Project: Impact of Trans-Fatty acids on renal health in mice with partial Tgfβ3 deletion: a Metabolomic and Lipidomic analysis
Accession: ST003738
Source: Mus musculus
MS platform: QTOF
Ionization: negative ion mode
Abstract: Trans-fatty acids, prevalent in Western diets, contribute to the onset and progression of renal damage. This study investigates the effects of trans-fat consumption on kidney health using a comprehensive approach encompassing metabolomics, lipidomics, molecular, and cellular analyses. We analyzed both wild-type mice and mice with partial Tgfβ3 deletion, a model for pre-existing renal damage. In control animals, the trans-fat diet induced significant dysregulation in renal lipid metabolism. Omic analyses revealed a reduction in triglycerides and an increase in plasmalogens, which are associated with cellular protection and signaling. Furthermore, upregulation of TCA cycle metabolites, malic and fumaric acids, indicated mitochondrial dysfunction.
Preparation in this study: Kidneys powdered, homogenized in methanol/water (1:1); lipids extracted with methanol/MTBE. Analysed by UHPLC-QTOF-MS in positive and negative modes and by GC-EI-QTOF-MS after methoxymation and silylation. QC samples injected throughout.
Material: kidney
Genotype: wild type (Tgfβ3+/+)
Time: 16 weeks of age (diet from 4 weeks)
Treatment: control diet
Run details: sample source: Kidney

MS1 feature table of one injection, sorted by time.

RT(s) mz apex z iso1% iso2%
838 150.009 1.3e3 - - -
838 925.443 1.2e3 - - -
838 832.550 1.2e3 - - -
838 879.530 9.9e2 - - -
839 980.937 2.6e3 - - -
839 838.433 1.2e3 - - -
840 1000.521 1.8e3 - - -
840 209.928 1.5e3 - - -
840 793.534 1.3e3 - - -
840 1001.511 9.8e2 - - -
841 299.027 2.2e3 - - -
841 878.528 1.8e3 - - -
841 819.542 1.6e3 1 59 -
841 1016.478 1.4e3 1 79 -
842 1003.510 3.3e3 1 66 -
842 165.939 2.1e3 - - -
842 974.491 1.6e3 - - -
842 1031.530 1.3e3 - - -
842 940.538 1.3e3 1 47 -
842 887.521 1.0e3 - - -
843 584.526 2.3e3 1 49 -
843 1040.478 1.5e3 1 78 71
843 950.491 1.4e3 - - -
843 1085.471 1.2e3 - - -
843 818.536 1.1e3 - - -
843 1007.530 1.1e3 - - -
844 911.526 1.2e3 - - -
844 376.928 1.1e3 - - -
845 816.532 2.3e3 - - -
845 973.493 2.0e3 - - -
845 957.518 1.1e3 - - -
846 786.563 1.7e3 - - -
846 964.540 1.4e3 - - -
846 915.448 1.2e3 - - -
846 906.489 1.1e3 - - -
846 975.499 1.1e3 - - -
846 188.949 9.8e2 - - -
847 838.500 3.0e3 1 61 -
847 105.014 2.8e3 - - -
847 281.007 2.6e3 - - -
847 1030.520 1.3e3 - - -
847 989.514 1.0e3 - - -
848 608.526 1.5e3 - - -
848 949.153 9.8e2 - - -
849 817.535 1.5e3 - - -
849 916.445 1.5e3 - - -
850 938.533 3.3e3 - - -
850 1006.520 1.3e3 - - -
850 329.029 1.1e3 - - -
851 253.919 3.1e3 - - -
851 460.000 1.3e3 - - -
851 375.951 9.8e2 - - -
852 948.154 1.4e3 - - -
852 1013.051 1.3e3 2 136 -
852 217.861 1.0e3 - - -
853 858.561 3.0e3 1 68 -
853 163.923 2.8e3 - - -
853 1036.552 1.2e3 - - -
853 57.951 1.1e3 - - -
854 447.978 1.2e3 - - -
854 122.931 9.9e2 - - -
855 723.510 2.3e3 - - -
855 1002.441 1.5e3 - - -
855 964.135 1.3e3 - - -
856 672.497 1.6e3 - - -
856 999.033 1.3e3 - - -
856 1008.533 1.1e3 - - -
856 952.494 1.0e3 - - -
856 311.962 9.8e2 - - -
857 933.447 3.0e3 - - -
857 811.565 2.1e3 - - -
857 999.509 1.4e3 - - -
857 1001.436 1.2e3 - - -
857 201.897 1.0e3 - - -
857 888.450 1.0e3 - - -
858 919.473 1.2e3 - - -
858 928.557 9.9e2 - - -
859 236.950 1.0e3 - - -
860 918.475 1.2e3 - - -
861 843.577 2.2e3 - - -
861 944.561 1.9e3 1 54 -
863 878.504 1.4e3 - - -
864 909.521 1.4e3 - - -
865 834.624 1.6e3 1 56 -
865 876.493 1.3e3 1 63 -
865 849.558 1.0e3 - - -
866 992.480 2.1e3 - - -
866 734.498 1.4e3 - - -
866 941.476 1.4e3 - - -
866 953.444 1.0e3 1 76 -
867 893.551 1.3e3 - - -
867 994.481 1.1e3 1 68 -
867 977.502 1.0e3 - - -
868 941.525 1.3e3 1 63 -
869 895.474 2.3e3 - - -
869 977.434 2.1e3 - - -
869 912.520 1.7e3 1 57 -
869 255.233 1.1e3 - - -
870 830.520 2.6e3 - - -
870 862.502 1.8e3 1 60 61
870 769.537 1.7e3 - - -
870 782.570 1.5e3 - - -
870 993.484 1.4e3 - - -
870 962.467 1.3e3 - - -
870 892.539 1.1e3 - - -
871 898.501 1.8e3 1 52 -
871 976.501 1.6e3 - - -
871 864.448 1.4e3 - - -
871 1046.427 1.3e3 - - -
871 850.492 1.2e3 - - -
871 1023.496 1.0e3 - - -
871 908.450 1.0e3 - - -
872 978.440 3.1e3 1 48 43
872 927.497 2.1e3 1 70 34
872 785.515 1.8e3 1 41 -
872 913.459 1.4e3 - - -
872 811.529 1.3e3 - - -
872 1023.435 1.3e3 - - -
872 896.472 1.1e3 - - -
872 98.938 1.0e3 - - -
873 1037.477 1.4e3 - - -
873 303.233 1.3e3 - - -
873 831.516 1.3e3 - - -
874 921.564 2.9e3 - - -
874 941.501 1.0e3 1 76 -
874 898.562 1.0e3 - - -
875 912.456 2.7e3 - - -
875 894.479 2.4e3 - - -
875 914.451 1.3e3 1 71 -
875 923.495 1.0e3 - - -
876 846.436 2.1e3 1 80 -
876 968.485 1.8e3 1 97 -
876 164.929 1.0e3 - - -
876 1060.463 1.0e3 - - -
878 978.533 1.7e3 - - -
878 1105.465 1.1e3 - - -
878 963.471 1.0e3 - - -
878 793.551 1.0e3 - - -
880 991.036 3.3e3 2 109 -
880 1014.041 1.9e3 1 44 -
880 951.474 1.4e3 - - -
880 988.545 1.4e3 - - -
881 1009.470 1.1e3 - - -
882 892.442 3.5e3 1 46 -
882 897.565 2.9e3 - - -
882 977.531 2.6e3 - - -
882 912.546 2.4e3 - - -
882 865.577 1.4e3 - - -
882 1029.517 1.1e3 - - -
882 817.507 1.0e3 - - -
883 929.532 1.5e3 - - -
883 728.522 1.4e3 - - -
884 882.488 2.9e3 1 70 -
884 877.471 1.5e3 - - -
884 960.435 1.4e3 - - -
884 961.458 1.1e3 - - -
884 128.933 1.0e3 - - -
884 880.491 1.0e3 - - -
884 922.564 1.0e3 - - -
885 891.436 2.6e3 - - -
885 1005.518 1.3e3 - - -
886 864.572 3.2e3 - - -
886 820.510 1.3e3 - - -
886 844.535 1.2e3 - - -
886 975.511 1.0e3 - - -
886 941.516 1.0e3 - - -
887 984.469 2.9e3 - - -
887 795.543 1.7e3 - - -
887 1089.506 1.0e3 - - -
888 796.522 2.8e3 1 56 -
888 1021.521 2.8e3 1 58 -
888 1030.476 2.1e3 1 55 -
888 1053.461 2.1e3 1 60 46
888 1016.500 2.0e3 1 57 -
888 1015.518 1.9e3 - - -
888 1052.459 1.5e3 - - -
888 1121.446 1.2e3 1 55 -
890 816.575 3.5e3 1 55 -
890 1120.442 1.0e3 - - -
892 859.494 1.5e3 1 60 -
892 936.433 1.5e3 - - -
892 902.582 1.0e3 - - -
893 786.562 1.4e3 - - -
893 884.495 1.4e3 - - -
893 114.949 1.1e3 - - -
894 867.436 3.1e3 - - -
894 984.505 2.0e3 - - -
894 853.466 1.0e3 - - -
895 225.006 1.4e3 - - -
896 858.490 3.3e3 - - -
896 991.522 1.0e3 - - -
896 935.430 1.0e3 - - -
897 852.482 1.2e3 - - -
897 1051.502 1.2e3 - - -
898 777.563 2.8e3 - - -
898 1023.517 1.2e3 - - -
898 226.026 9.9e2 - - -
899 1013.529 3.7e3 1 61 -
899 198.966 9.9e2 - - -
900 1050.500 1.9e3 - - -
901 1018.495 1.2e3 - - -
902 1009.539 1.2e3 - - -
903 981.522 2.4e3 - - -
903 966.537 2.1e3 1 73 37
903 941.549 1.8e3 - - -
903 1052.492 1.1e3 - - -
903 1095.495 1.0e3 - - -
903 236.950 9.9e2 - - -
904 700.524 1.8e3 - - -
904 1040.539 1.4e3 1 101 47
904 164.895 1.1e3 - - -
904 152.979 1.0e3 - - -
905 951.510 1.3e3 - - -
905 950.555 1.1e3 - - -
906 985.491 1.5e3 - - -
906 999.535 1.0e3 - - -
907 940.549 3.1e3 - - -
907 923.629 2.9e3 1 56 -
907 816.614 1.6e3 - - -
907 986.508 1.1e3 - - -
907 821.555 1.1e3 - - -
908 973.557 2.6e3 1 44 -
908 751.458 1.5e3 - - -
909 882.609 1.1e3 - - -
909 460.001 1.0e3 - - -
910 808.584 1.0e3 - - -
910 780.411 1.0e3 - - -
910 770.382 1.0e3 - - -
911 921.554 1.3e3 - - -
912 950.506 2.2e3 - - -
912 481.973 1.2e3 - - -
912 872.453 9.9e2 1 76 -
913 1004.687 1.3e3 1 64 -
913 934.525 1.3e3 - - -
913 980.128 1.2e3 - - -
913 447.978 1.1e3 - - -
914 339.987 1.4e3 - - -
914 166.994 1.0e3 - - -
914 1036.148 1.0e3 - - -
915 709.463 1.3e3 - - -
915 903.484 1.3e3 - - -
915 977.504 1.0e3 - - -
915 218.869 1.0e3 - - -
916 917.451 3.5e3 - - -
917 610.541 3.0e3 1 51 -
917 1140.761 1.6e3 1 79 -
917 181.927 1.2e3 - - -
918 963.138 1.5e3 - - -
918 985.454 1.3e3 - - -
918 243.889 1.2e3 - - -
918 967.105 1.1e3 - - -
919 856.514 3.5e3 - - -
919 857.596 1.3e3 - - -
919 752.540 1.1e3 - - -
920 986.464 1.7e3 - - -
921 1027.048 1.2e3 2 117 -
921 928.565 1.1e3 - - -
922 968.103 1.2e3 - - -
922 431.977 1.1e3 - - -
922 295.992 1.1e3 - - -
922 752.548 1.1e3 - - -
923 1004.044 2.2e3 2 120 -
923 857.516 2.1e3 - - -
923 893.453 1.8e3 - - -
924 890.570 2.1e3 - - -
924 884.505 1.8e3 - - -
924 188.948 1.0e3 - - -
925 1023.440 2.1e3 1 67 -
925 994.496 1.1e3 - - -
926 955.548 2.5e3 - - -
926 927.510 2.0e3 - - -
927 935.462 3.3e3 - - -
927 674.513 2.5e3 1 45 -
927 941.474 1.7e3 - - -
927 978.448 1.4e3 - - -
927 934.456 1.4e3 - - -
927 951.459 1.2e3 - - -
927 142.993 1.0e3 - - -
927 1091.425 1.0e3 1 68 -
927 1003.449 1.0e3 - - -
927 998.559 9.9e2 - - -
928 894.467 2.7e3 - - -
928 909.454 2.0e3 - - -
928 1030.704 1.8e3 1 70 -
928 1004.455 1.6e3 1 56 51
928 952.504 1.4e3 - - -
928 962.459 1.3e3 - - -
928 921.491 1.3e3 - - -
929 926.510 3.5e3 - - -
929 968.488 1.6e3 1 56 -
929 726.536 1.5e3 - - -
929 956.548 1.5e3 - - -
929 988.490 1.1e3 - - -
929 158.893 1.0e3 - - -
929 987.483 1.0e3 - - -
930 930.581 3.0e3 1 62 23
930 956.456 2.6e3 1 47 24
930 473.284 2.1e3 - - -
930 942.476 1.0e3 - - -
931 895.475 1.4e3 - - -
932 888.469 2.6e3 1 49 44
932 878.514 2.1e3 1 60 -
932 887.464 1.8e3 - - -
932 269.131 1.8e3 - - -
933 761.529 3.2e3 - - -
933 1014.555 1.8e3 1 48 -
935 902.597 1.8e3 - - -
935 241.058 1.5e3 - - -
935 944.492 1.4e3 - - -
936 981.459 2.8e3 1 66 -
936 928.514 2.6e3 1 89 45
936 788.535 2.1e3 - - -
936 880.519 1.9e3 1 66 49
936 867.468 1.5e3 1 65 -
936 865.515 1.4e3 - - -
936 494.969 1.3e3 - - -
936 957.473 1.2e3 - - -
936 283.264 1.1e3 - - -
936 901.433 1.0e3 - - -
937 916.467 2.6e3 - - -
937 824.499 1.5e3 1 52 43
937 948.508 1.4e3 - - -
937 1049.446 1.1e3 - - -
937 984.456 1.1e3 - - -
938 914.531 3.5e3 1 53 25
938 943.487 2.3e3 - - -
938 964.484 2.2e3 - - -
938 303.233 2.0e3 - - -
938 851.514 1.8e3 1 51 -
938 876.513 1.6e3 1 62 -
939 953.472 3.3e3 1 70 -
939 830.947 2.9e3 1 22 -
939 866.464 2.6e3 - - -
939 864.512 2.3e3 - - -
939 902.439 2.0e3 1 67 60
939 1025.453 1.7e3 1 76 -
939 874.518 1.5e3 - - -
939 828.627 1.3e3 - - -
939 492.970 9.8e2 - - -
940 770.560 2.9e3 1 24 -
940 1048.442 2.1e3 - - -
940 1116.431 1.0e3 - - -
940 1038.488 1.0e3 - - -
941 240.061 2.4e3 - - -
941 297.047 1.9e3 - - -
941 988.692 1.6e3 1 78 -
942 970.500 2.8e3 1 68 -
942 442.974 1.4e3 - - -
942 1047.437 1.4e3 - - -
943 751.474 1.6e3 1 51 -
944 965.485 1.5e3 - - -
945 736.528 3.5e3 - - -
945 904.555 2.4e3 - - -
945 827.626 2.3e3 - - -
945 798.397 1.0e3 - - -
946 777.473 2.3e3 1 48 -
946 1007.539 1.4e3 - - -
946 117.930 1.1e3 - - -
946 978.451 1.0e3 - - -
947 1032.475 1.1e3 - - -
947 792.446 1.0e3 - - -
948 966.562 2.1e3 1 60 -
948 737.531 1.8e3 - - -
948 941.533 1.0e3 - - -
949 761.576 2.6e3 - - -
949 912.563 2.3e3 - - -
949 313.078 1.9e3 - - -
949 762.569 1.8e3 - - -
949 1008.535 1.4e3 - - -
949 123.004 9.8e2 - - -
949 896.605 9.8e2 - - -
950 820.562 1.5e3 - - -
951 991.567 1.5e3 - - -
951 976.520 1.3e3 1 68 80
951 771.568 1.1e3 - - -
952 373.046 1.5e3 - - -
952 844.560 1.4e3 - - -
952 188.949 1.0e3 - - -
953 984.538 1.1e3 1 75 -
953 817.550 1.0e3 - - -
954 1031.536 1.8e3 - - -
955 636.557 2.7e3 - - -
955 904.570 2.4e3 - - -
955 1014.709 2.3e3 1 66 -
955 1000.519 1.7e3 1 70 65
955 68.996 1.1e3 - - -
955 972.545 1.1e3 - - -
956 809.609 3.4e3 - - -
956 990.564 2.4e3 - - -
956 816.550 1.8e3 - - -
956 815.603 1.6e3 - - -
956 98.938 1.0e3 - - -
956 1068.507 1.0e3 - - -
957 735.475 1.1e3 - - -
957 846.457 1.0e3 - - -
958 795.566 1.5e3 - - -
958 637.559 1.1e3 - - -
958 1032.537 1.1e3 - - -
959 798.537 1.5e3 1 68 -
960 704.555 1.2e3 - - -
